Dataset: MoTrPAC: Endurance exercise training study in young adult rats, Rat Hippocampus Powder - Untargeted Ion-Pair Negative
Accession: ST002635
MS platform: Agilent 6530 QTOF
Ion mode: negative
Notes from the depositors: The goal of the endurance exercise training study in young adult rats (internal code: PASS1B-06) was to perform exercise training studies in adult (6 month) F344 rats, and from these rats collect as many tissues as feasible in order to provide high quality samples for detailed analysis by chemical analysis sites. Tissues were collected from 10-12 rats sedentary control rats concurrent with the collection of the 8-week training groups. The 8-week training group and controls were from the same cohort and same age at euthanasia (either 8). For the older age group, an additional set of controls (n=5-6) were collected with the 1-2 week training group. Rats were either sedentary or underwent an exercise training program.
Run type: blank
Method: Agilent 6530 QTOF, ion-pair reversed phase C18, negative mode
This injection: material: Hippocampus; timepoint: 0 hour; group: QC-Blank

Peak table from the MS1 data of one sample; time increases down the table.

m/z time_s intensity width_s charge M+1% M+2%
516.953 161 1.9e3 29 - - -
598.958 161 1.7e3 22 - - -
674.944 161 1.4e3 25 - - -
534.917 161 1.4e3 37 - - -
596.949 161 1.1e3 27 - - -
1080.944 161 6.7e2 8 - - -
680.961 162 1.5e3 18 - - -
610.906 162 1.1e3 29 - - -
594.935 162 9.8e2 14 - - -
450.919 162 9.6e2 24 - - -
689.908 162 8.9e2 13 - - -
744.983 162 8.9e2 9 - - -
814.849 162 8.8e2 13 - - -
790.940 162 7.4e2 10 - - -
1039.936 162 6.9e2 7 - - -
630.960 163 9.3e2 32 - - -
730.926 163 8.7e2 12 - - -
722.975 164 1.2e3 9 - - -
514.954 164 1.0e3 30 - - -
662.937 164 7.7e2 19 - - -
460.915 164 7.3e2 10 - - -
778.918 164 6.4e2 13 - - -
554.873 165 1.5e3 26 - - -
692.915 165 1.3e3 16 - - -
636.883 165 1.0e3 14 - - -
590.938 165 6.9e2 8 - - -
622.967 165 6.2e2 7 - - -
734.912 166 9.4e2 8 - - -
672.933 166 8.0e2 19 - - -
617.922 166 7.6e2 13 - - -
798.953 166 7.5e2 24 - - -
580.931 167 8.3e2 9 - - -
596.849 167 6.8e2 15 - - -
818.851 167 6.4e2 9 - - -
744.929 168 9.5e2 13 - - -
656.837 168 7.6e2 10 - - -
730.845 168 7.2e2 5 - - -
552.879 169 1.0e3 10 - - -
716.943 169 8.1e2 7 - - -
482.978 170 1.0e3 11 - - -
550.882 170 1.0e3 10 - - -
612.902 170 8.6e2 9 - - -
780.955 170 8.0e2 9 - - -
708.888 170 7.3e2 7 - - -
674.820 170 7.3e2 11 - - -
540.969 170 7.0e2 15 - - -
720.898 170 6.7e2 7 - - -
642.970 171 1.1e3 11 - - -
712.884 171 9.4e2 10 - - -
792.875 171 7.3e2 8 - - -
628.867 171 7.2e2 11 - - -
820.913 172 6.2e2 8 - - -
896.945 173 7.3e2 7 - - -
856.909 173 6.7e2 6 - - -
644.991 174 8.1e2 9 - - -
955.969 174 7.5e2 28 - - -
59.014 174 7.2e2 11 - - -
576.941 176 9.0e2 11 - - -
686.962 176 8.3e2 11 - - -
327.004 176 6.8e2 9 - - -
573.006 177 1.1e3 4 - - -
606.980 178 7.2e2 14 - - -
676.940 179 9.9e2 32 - - -
622.931 179 7.1e2 13 - - -
740.942 179 6.7e2 8 - - -
584.970 180 6.7e2 10 - - -
698.949 180 6.7e2 6 - - -
550.954 181 8.5e2 7 - - -
1039.933 181 7.1e2 29 - - -
409.006 182 6.4e2 6 - - -
814.860 183 1.1e3 13 - - -
556.886 183 8.1e2 20 - - -
554.880 184 7.2e2 10 - - -
982.994 185 6.7e2 12 - - -
632.889 186 7.9e2 8 - - -
790.875 186 7.3e2 48 - - -
613.903 186 7.0e2 11 - - -
552.884 186 6.6e2 9 - - -
536.902 186 6.6e2 21 - - -
531.919 187 7.8e2 9 - - -
674.932 187 7.4e2 8 - - -
482.980 188 8.2e2 9 - - -
475.971 188 6.3e2 8 - - -
550.884 189 8.4e2 25 - - -
605.904 189 7.2e2 6 - - -
638.890 190 8.2e2 24 - - -
554.871 190 7.2e2 36 - - -
299.006 192 1.3e3 23 - - -
632.954 192 1.1e3 64 - - -
576.940 192 1.1e3 13 - - -
614.923 192 1.1e3 8 - - -
613.920 192 7.6e2 11 - - -
545.013 193 1.1e3 27 - - -
217.854 193 9.7e2 9 - - -
650.932 193 7.3e2 10 - - -
689.905 193 6.7e2 19 - - -
772.912 193 6.2e2 11 - - -
574.949 194 1.5e3 31 - - -
600.962 194 8.2e2 13 - - -
682.956 194 7.8e2 8 - - -
